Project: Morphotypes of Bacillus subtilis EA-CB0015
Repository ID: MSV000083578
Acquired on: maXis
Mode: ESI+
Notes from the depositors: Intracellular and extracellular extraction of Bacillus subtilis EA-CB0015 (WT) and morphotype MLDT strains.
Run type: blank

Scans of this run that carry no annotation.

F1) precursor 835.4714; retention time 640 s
# dominant (> 60 %)
198.974, 767.482
# major (25–60 %)
768.494
# minor (5–25 %)
125.077, 155.983, 176.966, 176.995, 199.976, 216.995, 268.933, 271.079, 284.965, 325.945, 418.950, 490.243, 505.295, 529.021, 532.486, 560.515, 565.494, 575.048, 640.439, 720.424, 753.473, 767.404, 769.491, 781.413, 781.482

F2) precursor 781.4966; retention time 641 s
# dominant (> 60 %)
198.974
# major (25–60 %)
781.496
# minor (5–25 %)
181.092, 198.019, 199.981, 214.945, 216.985, 285.250, 475.252, 565.517, 566.518, 725.441
# trace (≤ 5 %)
122.093, 124.940, 189.081, 197.004, 200.953, 201.006, 215.957, 220.008, 311.144, 349.194, 423.186, 425.118, 445.322, 479.029, 479.207, 726.433

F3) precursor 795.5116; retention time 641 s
# dominant (> 60 %)
198.975
# major (25–60 %)
795.507
# minor (5–25 %)
163.076, 181.087, 205.035, 216.982, 222.087, 241.108, 298.994, 305.132, 401.232, 579.526, 580.542, 630.361, 725.441, 726.448, 727.440, 736.504
# trace (≤ 5 %)
195.001, 245.000, 247.013, 299.256, 313.276, 334.837, 351.171, 383.280, 409.161, 722.479

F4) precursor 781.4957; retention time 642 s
# dominant (> 60 %)
198.976
# major (25–60 %)
781.502
# minor (5–25 %)
216.985, 475.249, 565.516, 725.433
# trace (≤ 5 %)
101.074, 124.092, 186.997, 198.926, 199.975, 214.945, 229.048, 235.131, 251.123, 285.903, 299.258, 323.146, 351.143, 351.169, 369.207, 387.197, 421.162, 467.297, 511.233, 525.249, 725.329, 726.440

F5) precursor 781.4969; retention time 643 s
# dominant (> 60 %)
198.975
# major (25–60 %)
781.499
# minor (5–25 %)
176.993, 199.974, 216.982, 327.279, 437.203, 497.221, 725.427
# trace (≤ 5 %)
106.954, 132.971, 142.945, 151.146, 195.016, 198.939, 226.948, 299.264, 313.286, 315.219, 323.165, 329.245, 369.292, 415.199, 503.239, 509.449, 551.517, 565.514, 726.426

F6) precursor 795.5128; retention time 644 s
# dominant (> 60 %)
198.974, 795.513
# major (25–60 %)
726.446
# minor (5–25 %)
175.144, 176.978, 195.169, 198.948, 199.976, 201.041, 209.075, 216.986, 221.111, 221.942, 259.165, 286.964, 301.205, 311.109, 341.305, 376.233, 382.145, 398.180, 437.240, 451.196, 489.246, 511.250, 579.527, 725.421, 741.468

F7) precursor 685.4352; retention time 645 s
# dominant (> 60 %)
685.437
# minor (5–25 %)
123.040, 232.139, 235.134, 237.109, 303.021, 311.154, 320.202, 357.058, 359.024, 361.022, 418.992, 585.425
# trace (≤ 5 %)
120.967, 164.009, 209.075, 217.012, 221.086, 273.164, 281.131, 355.063, 397.259, 429.090, 440.186, 501.368, 519.254, 543.478, 613.311

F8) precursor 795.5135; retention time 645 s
# dominant (> 60 %)
198.976
# major (25–60 %)
725.435, 795.504
# minor (5–25 %)
148.980, 184.980, 210.089, 216.988, 222.980, 256.944, 280.998, 286.241, 295.149, 307.111, 309.048, 326.163, 335.151, 341.319, 397.189, 407.208, 429.154, 489.156, 511.234, 514.186, 580.543, 702.428, 726.445, 727.428, 739.453

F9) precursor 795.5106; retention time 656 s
# dominant (> 60 %)
198.974
# major (25–60 %)
795.500
# minor (5–25 %)
158.964, 176.074, 193.092, 216.985, 237.118, 238.950, 239.075, 239.237, 269.142, 309.176, 333.199, 376.123, 387.154, 395.132, 415.167, 415.312, 431.338, 458.179, 518.288, 560.501, 669.517, 725.440, 726.441, 727.428, 729.635, 793.505

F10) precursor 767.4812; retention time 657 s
# dominant (> 60 %)
198.974
# major (25–60 %)
767.480
# minor (5–25 %)
216.987, 301.205, 551.500, 552.507
# trace (≤ 5 %)
176.995, 194.999, 199.980, 313.272, 437.193, 483.216, 489.273, 511.245, 512.240, 517.288

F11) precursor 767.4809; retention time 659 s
# dominant (> 60 %)
198.974
# major (25–60 %)
767.482
# minor (5–25 %)
216.985, 489.255, 551.502
# trace (≤ 5 %)
176.992, 301.204, 313.273, 497.224, 511.242, 552.495

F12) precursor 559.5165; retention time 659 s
# dominant (> 60 %)
559.516
# minor (5–25 %)
111.082, 147.006, 153.063, 164.113, 179.112, 184.978, 193.082, 202.131, 221.116, 289.121, 425.165
# trace (≤ 5 %)
107.092, 207.060, 230.119, 231.138, 253.112, 261.138, 275.953, 311.146, 317.176, 337.113, 353.151, 390.159, 501.396, 557.349

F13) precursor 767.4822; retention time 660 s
# dominant (> 60 %)
198.975
# major (25–60 %)
767.485
# minor (5–25 %)
216.984, 489.260, 511.234, 551.509
# trace (≤ 5 %)
176.992, 199.981, 301.215, 313.278, 437.203, 552.500

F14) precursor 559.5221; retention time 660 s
# dominant (> 60 %)
559.515
# minor (5–25 %)
132.973, 137.061, 157.090, 158.963, 169.013, 176.075, 181.084, 191.023, 192.987, 197.074, 213.065, 226.951, 259.113, 304.125, 321.152, 327.011

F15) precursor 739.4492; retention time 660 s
# dominant (> 60 %)
198.975
# major (25–60 %)
739.449
# minor (5–25 %)
97.104, 162.965, 179.115, 185.997, 194.975, 200.985, 216.992, 233.150, 251.130, 253.096, 263.110, 273.182, 285.245, 287.197, 412.994, 437.203, 466.217, 475.239, 523.479, 551.512, 551.557, 552.513, 657.040, 703.404, 736.500, 737.486

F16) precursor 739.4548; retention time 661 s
# dominant (> 60 %)
198.975
# major (25–60 %)
551.508, 739.450
# minor (5–25 %)
111.121, 123.043, 167.961, 207.104, 209.119, 211.200, 216.919, 216.982, 226.954, 237.114, 265.110, 285.232, 287.193, 315.227, 388.339, 409.197, 461.229, 475.245, 523.458, 552.510, 566.530, 665.405, 671.392, 737.456, 737.496

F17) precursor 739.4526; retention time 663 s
# dominant (> 60 %)
198.974
# major (25–60 %)
739.456
# minor (5–25 %)
194.999, 216.980, 237.098, 287.194, 497.221, 523.478, 551.509, 552.505
# trace (≤ 5 %)
133.005, 146.996, 176.994, 191.022, 199.981, 200.960, 206.942, 216.947, 223.092, 226.955, 239.226, 329.086, 401.217, 475.243, 491.289, 495.259, 698.642, 736.487

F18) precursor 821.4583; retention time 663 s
# dominant (> 60 %)
753.472
# major (25–60 %)
198.974, 754.473
# minor (5–25 %)
103.009, 132.990, 195.008, 228.941, 238.972, 286.954, 302.930, 338.999, 363.051, 379.086, 379.178, 389.238, 423.184, 448.836, 455.239, 473.153, 523.175, 543.209, 552.518, 563.218, 679.445, 685.446, 753.843, 755.489, 767.472

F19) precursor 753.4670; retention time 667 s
# dominant (> 60 %)
198.975
# major (25–60 %)
753.467
# minor (5–25 %)
216.988, 475.241, 497.234, 537.489, 538.495
# trace (≤ 5 %)
176.995, 198.934, 199.977, 226.207, 226.956, 257.001, 287.198, 301.212, 313.273, 321.156, 329.263, 375.173, 389.261, 401.211, 423.186, 503.275, 511.242, 565.522, 599.446, 679.423, 685.429

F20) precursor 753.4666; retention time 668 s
# dominant (> 60 %)
198.974
# major (25–60 %)
753.469
# minor (5–25 %)
216.986, 497.231, 537.484
# trace (≤ 5 %)
200.978, 225.217, 287.205, 301.211, 313.276, 423.190, 451.246, 475.252, 489.257, 511.233, 538.483, 565.513, 679.422, 751.469

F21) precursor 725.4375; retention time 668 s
# dominant (> 60 %)
198.975
# major (25–60 %)
685.435, 725.433
# minor (5–25 %)
169.089, 176.992, 195.007, 209.081, 216.982, 247.103, 295.157, 319.153, 337.133, 338.030, 423.178, 495.269, 497.244, 509.452, 537.490, 551.505, 660.022, 685.332, 686.430, 686.475, 687.451, 703.516
# trace (≤ 5 %)
175.036, 461.246, 538.422

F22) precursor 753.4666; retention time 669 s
# dominant (> 60 %)
198.974
# major (25–60 %)
753.464
# minor (5–25 %)
216.986, 475.251, 489.268
# trace (≤ 5 %)
174.942, 176.987, 199.981, 226.949, 261.951, 287.198, 289.106, 299.255, 301.201, 313.277, 423.180, 437.189, 497.229, 511.248, 537.489, 538.493, 565.521, 566.525, 751.436

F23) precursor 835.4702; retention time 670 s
# dominant (> 60 %)
767.481
# major (25–60 %)
198.975, 768.488
# minor (5–25 %)
199.979, 216.987, 353.154, 479.206, 511.237, 563.158, 701.427, 768.359, 769.489
# trace (≤ 5 %)
138.067, 153.046, 211.097, 216.957, 220.147, 226.962, 281.087, 294.093, 298.983, 351.230, 465.136, 489.252, 538.487, 587.546, 613.482, 765.468

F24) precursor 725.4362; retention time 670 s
# dominant (> 60 %)
198.976
# major (25–60 %)
725.438
# minor (5–25 %)
216.984, 323.154, 475.255, 509.448, 510.466, 537.476, 551.503, 685.432, 686.450
# trace (≤ 5 %)
171.021, 195.006, 223.100, 273.176, 294.146, 309.133, 311.149, 314.276, 360.972, 471.175, 483.202, 519.217, 538.487, 617.511, 634.304, 651.403, 723.493

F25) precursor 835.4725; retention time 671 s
# dominant (> 60 %)
198.975, 767.485
# major (25–60 %)
768.490
# minor (5–25 %)
216.987, 220.951, 221.101, 261.065, 437.199, 702.409, 753.456, 767.378
# trace (≤ 5 %)
101.075, 114.058, 148.977, 164.930, 195.098, 221.076, 233.072, 263.088, 268.936, 294.990, 305.967, 349.197, 387.144, 387.208, 489.265, 769.487, 769.529

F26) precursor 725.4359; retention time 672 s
# dominant (> 60 %)
198.975
# major (25–60 %)
685.430
# minor (5–25 %)
193.082, 216.991, 223.098, 237.102, 263.129, 287.204, 475.246, 483.207, 509.457, 510.462, 537.492, 551.488, 552.501, 686.435, 725.437
# trace (≤ 5 %)
109.103, 123.031, 123.079, 158.024, 163.004, 179.069, 194.981, 197.037, 299.255, 398.129, 557.518

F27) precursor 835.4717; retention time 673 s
# dominant (> 60 %)
198.975, 767.484
# major (25–60 %)
768.487
# minor (5–25 %)
119.017, 176.988, 216.985, 283.087, 489.254, 547.152, 767.384, 769.484
# trace (≤ 5 %)
132.956, 162.998, 250.147, 256.930, 335.187, 435.196, 471.136, 490.261, 525.165, 701.066, 703.015, 767.355, 768.408, 769.363, 769.439, 782.365, 797.073

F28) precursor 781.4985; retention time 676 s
# dominant (> 60 %)
198.975, 781.495
# minor (5–25 %)
176.993, 193.090, 199.979, 216.984, 299.254, 341.302, 503.272, 511.234
# trace (≤ 5 %)
110.108, 139.146, 158.983, 226.952, 228.940, 272.963, 329.245, 330.245, 358.055, 375.100, 401.207, 437.193, 438.188, 451.221, 474.033, 497.221, 539.265, 565.513

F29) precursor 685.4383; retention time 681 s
# dominant (> 60 %)
685.432
# minor (5–25 %)
123.016, 123.045, 142.921, 157.125, 191.188, 236.922, 237.108, 265.174, 311.044, 343.221, 388.222, 481.204, 528.998, 625.316, 683.395
# trace (≤ 5 %)
123.081, 134.985, 181.077, 197.078, 200.070, 223.126, 243.103, 262.101, 327.167, 335.209, 565.508

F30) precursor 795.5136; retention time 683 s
# dominant (> 60 %)
198.974
# major (25–60 %)
795.516
# minor (5–25 %)
199.976, 212.934, 216.988, 226.953, 235.130, 265.105, 284.973, 285.244, 286.231, 301.195, 313.280, 329.244, 336.062, 405.068, 461.232, 487.011, 725.458, 726.448, 739.456, 755.052
# trace (≤ 5 %)
302.980, 379.163, 468.233, 497.211, 657.051, 725.131

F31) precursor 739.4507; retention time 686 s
# dominant (> 60 %)
198.974, 739.453
# minor (5–25 %)
199.975, 200.980, 216.983, 461.227, 483.202, 551.508, 552.503, 737.510
# trace (≤ 5 %)
182.092, 190.003, 195.007, 251.160, 287.168, 299.255, 301.217, 333.152, 337.103, 359.183, 464.878, 475.235, 497.224, 523.458, 537.343, 563.458, 666.449, 737.625

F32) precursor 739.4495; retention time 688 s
# dominant (> 60 %)
198.974
# major (25–60 %)
739.450
# minor (5–25 %)
216.985, 273.179, 475.242, 483.213, 523.461, 524.470, 551.504, 552.504
# trace (≤ 5 %)
95.094, 137.134, 151.155, 177.091, 182.896, 205.081, 235.130, 281.101, 287.192, 301.192, 301.214, 302.980, 313.265, 409.168, 415.212, 437.178, 471.193, 666.412

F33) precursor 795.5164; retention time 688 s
# dominant (> 60 %)
198.972
# major (25–60 %)
216.990, 795.518
# minor (5–25 %)
95.089, 103.040, 213.108, 214.953, 236.932, 266.986, 276.988, 277.147, 286.960, 302.977, 305.288, 327.146, 331.260, 523.483, 537.063, 539.232, 540.270, 589.559, 643.507, 725.438, 726.445, 727.442, 735.493, 739.449, 740.472

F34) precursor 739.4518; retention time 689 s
# dominant (> 60 %)
198.975
# major (25–60 %)
739.456
# minor (5–25 %)
199.983, 216.985, 461.223, 475.248, 551.511, 587.549
# trace (≤ 5 %)
124.126, 158.977, 161.014, 195.001, 200.978, 237.113, 283.971, 287.193, 301.216, 401.205, 429.229, 437.206, 483.213, 489.254, 523.471, 552.502, 735.464, 736.472, 737.426, 737.494

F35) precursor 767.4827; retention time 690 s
# dominant (> 60 %)
198.975
# major (25–60 %)
767.486
# minor (5–25 %)
216.986, 551.495
# trace (≤ 5 %)
176.989, 199.982, 301.204, 313.271, 437.191, 489.260, 490.254, 511.244, 517.297, 693.433

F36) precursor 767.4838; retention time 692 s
# dominant (> 60 %)
198.975
# major (25–60 %)
767.482
# minor (5–25 %)
216.983, 301.214, 551.494, 552.510
# trace (≤ 5 %)
199.979, 437.197, 483.211, 489.260, 511.253

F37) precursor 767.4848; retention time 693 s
# dominant (> 60 %)
198.975
# major (25–60 %)
767.482
# minor (5–25 %)
199.978, 216.986, 489.254, 551.505
# trace (≤ 5 %)
176.995, 217.991, 279.118, 437.204, 511.242, 517.296

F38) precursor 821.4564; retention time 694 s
# dominant (> 60 %)
753.470
# major (25–60 %)
198.971
# minor (5–25 %)
101.079, 172.019, 176.981, 199.987, 218.939, 226.949, 231.170, 247.180, 265.212, 313.170, 328.372, 379.068, 413.029, 415.224, 485.173, 493.273, 561.260, 587.535, 615.615, 685.432, 752.393, 754.475, 755.480
# trace (≤ 5 %)
125.091, 284.935, 432.412

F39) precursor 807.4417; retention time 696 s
# dominant (> 60 %)
198.974, 739.452
# major (25–60 %)
740.464
# minor (5–25 %)
95.091, 126.098, 157.022, 195.152, 205.046, 216.983, 230.981, 238.957, 253.103, 268.965, 269.138, 284.963, 286.954, 301.014, 333.129, 381.192, 383.040, 470.167, 473.158, 483.210, 498.234, 537.495, 585.450, 587.556, 735.460

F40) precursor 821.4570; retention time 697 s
# dominant (> 60 %)
198.976, 753.465
# major (25–60 %)
754.468
# minor (5–25 %)
132.989, 176.987, 195.105, 216.950, 216.985, 251.092, 256.929, 285.245, 294.993, 323.184, 335.264, 409.192, 497.227, 511.240, 541.204, 551.513, 554.517, 577.464, 587.544, 694.449, 739.453, 751.496, 753.359, 755.484, 767.479

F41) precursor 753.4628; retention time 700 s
# dominant (> 60 %)
198.974
# major (25–60 %)
753.465
# minor (5–25 %)
216.985
# trace (≤ 5 %)
200.983, 437.206, 475.247, 489.260, 497.237, 498.233, 537.484, 565.523, 709.377, 710.386, 711.381, 735.475

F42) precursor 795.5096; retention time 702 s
# dominant (> 60 %)
198.974
# major (25–60 %)
795.511
# minor (5–25 %)
151.152, 216.989, 320.925, 343.156, 413.044, 419.311, 588.561, 725.472
# trace (≤ 5 %)
94.931, 124.087, 132.105, 154.137, 164.079, 178.001, 191.072, 237.152, 259.096, 287.075, 329.242, 337.194, 412.113, 430.195, 489.265, 523.471, 721.474, 780.454

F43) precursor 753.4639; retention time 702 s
# dominant (> 60 %)
198.974
# major (25–60 %)
753.463
# minor (5–25 %)
216.985, 301.212
# trace (≤ 5 %)
123.122, 193.086, 197.075, 199.976, 200.978, 287.197, 299.258, 313.276, 423.146, 437.204, 475.253, 489.263, 497.219, 511.241, 537.481, 538.500, 565.522, 566.550, 679.415, 682.592, 686.444, 709.380, 710.399, 711.378

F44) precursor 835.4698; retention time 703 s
# dominant (> 60 %)
198.974, 767.486
# major (25–60 %)
768.488
# minor (5–25 %)
175.032, 191.094, 216.989, 238.082, 238.966, 260.938, 268.930, 287.193, 293.100, 355.190, 403.211, 415.159, 450.152, 489.259, 537.651, 753.469, 767.347, 768.407, 768.965, 769.489
# trace (≤ 5 %)
181.077, 209.073, 230.992, 253.100, 463.230

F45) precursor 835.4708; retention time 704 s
# dominant (> 60 %)
198.976, 767.484
# minor (5–25 %)
216.987, 423.191, 768.484, 769.465
# trace (≤ 5 %)
123.050, 176.992, 223.123, 226.954, 238.967, 250.151, 250.925, 251.091, 255.102, 269.069, 307.111, 359.144, 392.825, 393.026, 437.209, 461.227, 462.121, 477.308, 497.200, 511.241

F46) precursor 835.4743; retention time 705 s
# dominant (> 60 %)
198.976, 767.487
# major (25–60 %)
768.480
# minor (5–25 %)
162.051, 196.087, 211.102, 216.980, 219.037, 236.164, 238.968, 256.924, 259.122, 272.113, 282.989, 300.325, 341.145, 379.272, 437.205, 465.879, 497.239, 511.231, 701.041, 701.414, 767.412, 769.483, 770.501, 833.067
# trace (≤ 5 %)
198.912

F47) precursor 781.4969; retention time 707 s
# dominant (> 60 %)
198.974
# major (25–60 %)
781.497
# minor (5–25 %)
198.943, 216.986, 309.139, 465.217, 475.228, 565.516
# trace (≤ 5 %)
95.094, 116.150, 174.019, 191.101, 195.007, 217.976, 254.254, 271.099, 307.112, 307.149, 421.161, 437.191, 463.086, 489.259, 499.234, 503.259, 551.505, 551.540, 709.346, 726.455

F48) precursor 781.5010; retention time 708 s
# dominant (> 60 %)
198.973
# major (25–60 %)
781.500
# minor (5–25 %)
115.076, 216.984, 251.124, 302.982, 303.128, 329.248, 423.192
# trace (≤ 5 %)
137.001, 175.014, 176.979, 195.005, 200.981, 221.149, 226.957, 287.008, 323.153, 383.061, 443.228, 466.243, 475.247, 503.279, 517.297, 525.253, 566.528, 695.420, 699.018

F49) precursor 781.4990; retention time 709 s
# dominant (> 60 %)
198.975
# major (25–60 %)
781.502
# minor (5–25 %)
176.995, 198.944, 199.975, 214.946, 216.986, 226.951, 404.175, 565.496
# trace (≤ 5 %)
137.137, 200.958, 237.047, 313.272, 327.284, 333.123, 381.190, 407.209, 427.236, 467.275, 495.122, 497.226, 502.253, 532.164, 579.258, 585.477, 763.484, 779.496

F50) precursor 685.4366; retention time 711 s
# dominant (> 60 %)
685.445
# minor (5–25 %)
120.974, 170.965, 195.096, 197.076, 202.001, 219.025, 229.038, 230.032, 235.127, 293.177, 302.073, 309.126, 311.168, 363.177, 426.184, 555.083, 616.995

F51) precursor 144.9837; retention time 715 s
# dominant (> 60 %)
121.969
# minor (5–25 %)
105.954, 123.966, 131.960, 132.058, 132.967
